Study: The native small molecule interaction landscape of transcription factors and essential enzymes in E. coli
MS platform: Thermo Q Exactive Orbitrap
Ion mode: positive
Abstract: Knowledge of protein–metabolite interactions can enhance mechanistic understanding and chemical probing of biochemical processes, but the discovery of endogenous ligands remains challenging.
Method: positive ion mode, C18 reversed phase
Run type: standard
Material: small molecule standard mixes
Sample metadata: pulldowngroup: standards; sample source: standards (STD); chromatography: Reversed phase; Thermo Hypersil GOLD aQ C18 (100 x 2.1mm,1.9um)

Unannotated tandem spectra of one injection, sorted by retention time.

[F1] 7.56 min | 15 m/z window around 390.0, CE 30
m/z & RA \\
57.0706 & 0.165 \\
71.0862 & 0.215 \\
81.0704 & 0.088 \\
93.0371 & 0.132 \\
95.0859 & 0.101 \\
107.0526 & 0.186 \\
149.0233 & 1.000 \\
167.0338 & 0.157 \\
167.0552 & 0.122 \\
197.2010 & 0.099 \\

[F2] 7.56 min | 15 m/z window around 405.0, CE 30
m/z & RA \\
57.0707 & 0.227 \\
69.0705 & 0.296 \\
80.9484 & 0.333 \\
93.0370 & 0.508 \\
95.0861 & 0.172 \\
107.0525 & 0.960 \\
109.1015 & 0.177 \\
117.0736 & 0.174 \\
399.3492 & 1.000 \\
400.3509 & 0.404 \\

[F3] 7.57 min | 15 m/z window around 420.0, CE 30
m/z & RA \\
57.0707 & 0.627 \\
71.0862 & 1.000 \\
80.9484 & 0.268 \\
83.0861 & 0.244 \\
85.1017 & 0.563 \\
107.0524 & 0.252 \\
119.0856 & 0.860 \\
149.0233 & 0.873 \\
237.0789 & 0.231 \\
413.2669 & 0.525 \\

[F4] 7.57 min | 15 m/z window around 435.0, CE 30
m/z & RA \\
57.0707 & 0.520 \\
69.0706 & 0.574 \\
80.9484 & 1.000 \\
81.0702 & 0.449 \\
89.0602 & 0.936 \\
90.9771 & 0.733 \\
95.0862 & 0.509 \\
109.1013 & 0.595 \\
133.0856 & 0.576 \\
239.1478 & 0.727 \\

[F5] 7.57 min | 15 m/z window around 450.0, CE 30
m/z & RA \\
57.0706 & 0.484 \\
64.9781 & 0.493 \\
69.0706 & 0.413 \\
80.9483 & 0.490 \\
89.0602 & 0.541 \\
91.0578 & 0.368 \\
109.1015 & 0.379 \\
149.0232 & 1.000 \\
239.1481 & 0.374 \\
443.3333 & 0.473 \\

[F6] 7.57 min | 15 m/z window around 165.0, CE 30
m/z & RA \\
89.0714 & 0.368 \\
90.9481 & 0.374 \\
104.9636 & 0.424 \\
109.0650 & 0.513 \\
122.9740 & 0.357 \\
123.0805 & 0.350 \\
132.9586 & 0.675 \\
157.0178 & 0.374 \\
163.0389 & 0.473 \\
163.1116 & 1.000 \\

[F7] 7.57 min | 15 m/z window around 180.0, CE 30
m/z & RA \\
81.0704 & 0.196 \\
95.0859 & 0.206 \\
116.9662 & 0.385 \\
123.0805 & 0.267 \\
130.9817 & 0.333 \\
132.9587 & 0.293 \\
144.9972 & 0.200 \\
149.0231 & 0.284 \\
159.0129 & 1.000 \\
163.9770 & 0.209 \\

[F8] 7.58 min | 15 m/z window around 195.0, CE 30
m/z & RA \\
57.0707 & 0.611 \\
69.0706 & 0.813 \\
74.0971 & 1.000 \\
81.0704 & 0.482 \\
89.0601 & 0.459 \\
95.0860 & 0.480 \\
107.0859 & 0.382 \\
121.1013 & 0.392 \\
139.1116 & 0.556 \\
187.0085 & 0.625 \\

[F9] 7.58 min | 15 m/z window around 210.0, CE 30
m/z & RA \\
57.0707 & 0.577 \\
80.9484 & 0.716 \\
95.0496 & 0.442 \\
141.0004 & 0.784 \\
149.0233 & 0.807 \\
158.0270 & 0.456 \\
171.0137 & 0.554 \\
201.0244 & 0.747 \\
202.9635 & 1.000 \\
209.1537 & 0.419 \\

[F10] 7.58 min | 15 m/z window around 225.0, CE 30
m/z & RA \\
57.0706 & 0.201 \\
81.0704 & 0.199 \\
90.9771 & 1.000 \\
93.0703 & 0.246 \\
95.0495 & 0.288 \\
95.0859 & 0.239 \\
141.0004 & 0.200 \\
215.0399 & 0.297 \\
224.1281 & 0.321 \\
225.0429 & 0.223 \\

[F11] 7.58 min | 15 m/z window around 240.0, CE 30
m/z & RA \\
57.0706 & 0.340 \\
58.0659 & 0.463 \\
81.0704 & 0.262 \\
91.0584 & 0.165 \\
95.0860 & 0.198 \\
123.1168 & 0.215 \\
223.0633 & 0.246 \\
235.1689 & 0.184 \\
237.0790 & 1.000 \\
238.0796 & 0.239 \\

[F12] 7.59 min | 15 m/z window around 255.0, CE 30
m/z & RA \\
57.0707 & 0.814 \\
69.0705 & 0.405 \\
71.0862 & 0.365 \\
81.0704 & 0.438 \\
95.0859 & 0.478 \\
98.9845 & 0.364 \\
109.1015 & 0.344 \\
149.0231 & 0.389 \\
218.8678 & 0.371 \\
249.1845 & 1.000 \\

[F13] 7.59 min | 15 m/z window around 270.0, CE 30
m/z & RA \\
51.9407 & 0.329 \\
57.0707 & 1.000 \\
69.0705 & 0.432 \\
71.0862 & 0.570 \\
81.0704 & 0.454 \\
83.0859 & 0.374 \\
88.0762 & 0.472 \\
95.0859 & 0.673 \\
109.1014 & 0.479 \\
218.8683 & 0.645 \\

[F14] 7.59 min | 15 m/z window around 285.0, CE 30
m/z & RA \\
57.0706 & 0.728 \\
69.0705 & 0.612 \\
81.0705 & 0.627 \\
83.0860 & 0.487 \\
95.0859 & 0.558 \\
149.0234 & 0.851 \\
218.8684 & 0.656 \\
220.8839 & 0.573 \\
282.2781 & 0.808 \\
284.2948 & 1.000 \\

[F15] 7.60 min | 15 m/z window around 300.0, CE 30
m/z & RA \\
57.0707 & 1.000 \\
69.0705 & 0.566 \\
81.0704 & 0.516 \\
83.0861 & 0.504 \\
90.9771 & 0.524 \\
95.0859 & 0.705 \\
109.1014 & 0.505 \\
218.8678 & 0.991 \\
299.0631 & 0.487 \\
299.2942 & 0.585 \\

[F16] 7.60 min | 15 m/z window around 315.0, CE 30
m/z & RA \\
57.0706 & 0.185 \\
59.0319 & 0.217 \\
61.0112 & 0.221 \\
75.0267 & 0.336 \\
77.0423 & 0.817 \\
79.0216 & 0.288 \\
91.0578 & 0.841 \\
93.0371 & 1.000 \\
105.0733 & 0.246 \\
313.2733 & 0.184 \\

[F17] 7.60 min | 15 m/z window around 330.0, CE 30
m/z & RA \\
57.0706 & 0.152 \\
75.0267 & 0.374 \\
77.0424 & 0.124 \\
81.0704 & 0.125 \\
91.0577 & 0.150 \\
93.0370 & 1.000 \\
95.0858 & 0.138 \\
325.2919 & 0.319 \\
326.2952 & 0.124 \\
328.3395 & 0.249 \\

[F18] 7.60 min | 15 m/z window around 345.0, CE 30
m/z & RA \\
59.0319 & 0.510 \\
61.0112 & 0.404 \\
73.0474 & 0.391 \\
75.0267 & 0.681 \\
77.0423 & 0.989 \\
91.0578 & 0.950 \\
93.0370 & 1.000 \\
105.0733 & 0.336 \\
329.3230 & 0.854 \\
330.3265 & 0.227 \\

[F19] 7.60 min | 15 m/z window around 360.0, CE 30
m/z & RA \\
57.0707 & 0.333 \\
71.0862 & 0.220 \\
81.0705 & 0.161 \\
90.9772 & 0.174 \\
93.0370 & 0.491 \\
95.0859 & 0.262 \\
341.3050 & 0.259 \\
345.3173 & 0.162 \\
353.2660 & 1.000 \\
354.2685 & 0.250 \\

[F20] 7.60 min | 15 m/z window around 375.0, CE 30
m/z & RA \\
57.0706 & 0.336 \\
71.0863 & 0.257 \\
77.0423 & 0.455 \\
80.9484 & 0.313 \\
91.0581 & 0.842 \\
93.0371 & 1.000 \\
95.0861 & 0.251 \\
329.3237 & 0.544 \\
343.3384 & 0.584 \\
357.3540 & 0.387 \\

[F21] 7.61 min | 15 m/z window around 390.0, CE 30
m/z & RA \\
57.0707 & 0.173 \\
69.0705 & 0.087 \\
71.0862 & 0.229 \\
93.0371 & 0.127 \\
95.0859 & 0.101 \\
107.0526 & 0.165 \\
149.0232 & 1.000 \\
167.0338 & 0.157 \\
167.0552 & 0.123 \\
197.2010 & 0.135 \\

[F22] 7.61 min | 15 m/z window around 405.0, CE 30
m/z & RA \\
57.0706 & 0.203 \\
75.0268 & 0.228 \\
80.9484 & 0.331 \\
93.0370 & 0.407 \\
95.0858 & 0.224 \\
107.0525 & 1.000 \\
117.0735 & 0.208 \\
167.0549 & 0.193 \\
399.3488 & 0.796 \\
400.3504 & 0.324 \\

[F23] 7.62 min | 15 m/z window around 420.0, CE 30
m/z & RA \\
57.0707 & 0.601 \\
71.0862 & 0.988 \\
80.9484 & 0.348 \\
85.1017 & 0.586 \\
107.0530 & 0.211 \\
119.0856 & 1.000 \\
149.0234 & 0.922 \\
237.0793 & 0.213 \\
239.1486 & 0.209 \\
413.2665 & 0.531 \\

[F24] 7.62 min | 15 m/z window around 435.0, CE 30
m/z & RA \\
69.0706 & 0.625 \\
80.9484 & 0.902 \\
89.0603 & 1.000 \\
90.9771 & 0.999 \\
93.0370 & 0.618 \\
95.0857 & 0.623 \\
107.0526 & 0.680 \\
109.1014 & 0.597 \\
133.0856 & 0.824 \\
239.1490 & 0.969 \\

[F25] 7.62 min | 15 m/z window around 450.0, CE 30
m/z & RA \\
57.0706 & 0.634 \\
64.9781 & 0.437 \\
69.0705 & 0.495 \\
80.9484 & 0.788 \\
89.0602 & 0.589 \\
95.0861 & 0.446 \\
133.0857 & 0.399 \\
149.0234 & 1.000 \\
239.1490 & 0.428 \\
443.3308 & 0.468 \\

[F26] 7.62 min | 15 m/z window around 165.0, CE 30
m/z & RA \\
81.0704 & 0.272 \\
89.0714 & 0.364 \\
104.9636 & 0.327 \\
109.0650 & 0.372 \\
122.9739 & 0.282 \\
123.0805 & 0.297 \\
132.9586 & 0.508 \\
158.1538 & 0.296 \\
163.0388 & 0.458 \\
163.1116 & 1.000 \\

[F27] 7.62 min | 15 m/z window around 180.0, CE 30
m/z & RA \\
51.9407 & 0.210 \\
95.0859 & 0.243 \\
116.9664 & 0.345 \\
119.9511 & 0.205 \\
123.0805 & 0.298 \\
130.9817 & 0.320 \\
132.9588 & 0.284 \\
149.0233 & 0.271 \\
159.0130 & 1.000 \\
178.1086 & 0.188 \\

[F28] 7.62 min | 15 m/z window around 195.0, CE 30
m/z & RA \\
57.0706 & 0.630 \\
69.0705 & 0.801 \\
74.0970 & 1.000 \\
81.0704 & 0.473 \\
89.0602 & 0.443 \\
95.0859 & 0.499 \\
109.1014 & 0.415 \\
111.1171 & 0.523 \\
139.1116 & 0.583 \\
187.0085 & 0.751 \\

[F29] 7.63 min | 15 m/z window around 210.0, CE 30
m/z & RA \\
57.0706 & 0.417 \\
80.9484 & 0.557 \\
95.0496 & 0.381 \\
141.0003 & 0.690 \\
149.0232 & 0.623 \\
158.0270 & 0.384 \\
171.0139 & 0.458 \\
201.0243 & 0.718 \\
202.9635 & 1.000 \\
209.1533 & 0.386 \\

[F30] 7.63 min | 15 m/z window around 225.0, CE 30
m/z & RA \\
57.0706 & 0.234 \\
81.0704 & 0.222 \\
90.9771 & 1.000 \\
93.0703 & 0.253 \\
95.0495 & 0.297 \\
95.0859 & 0.231 \\
141.0004 & 0.259 \\
215.0399 & 0.321 \\
224.1277 & 0.341 \\
225.0422 & 0.292 \\
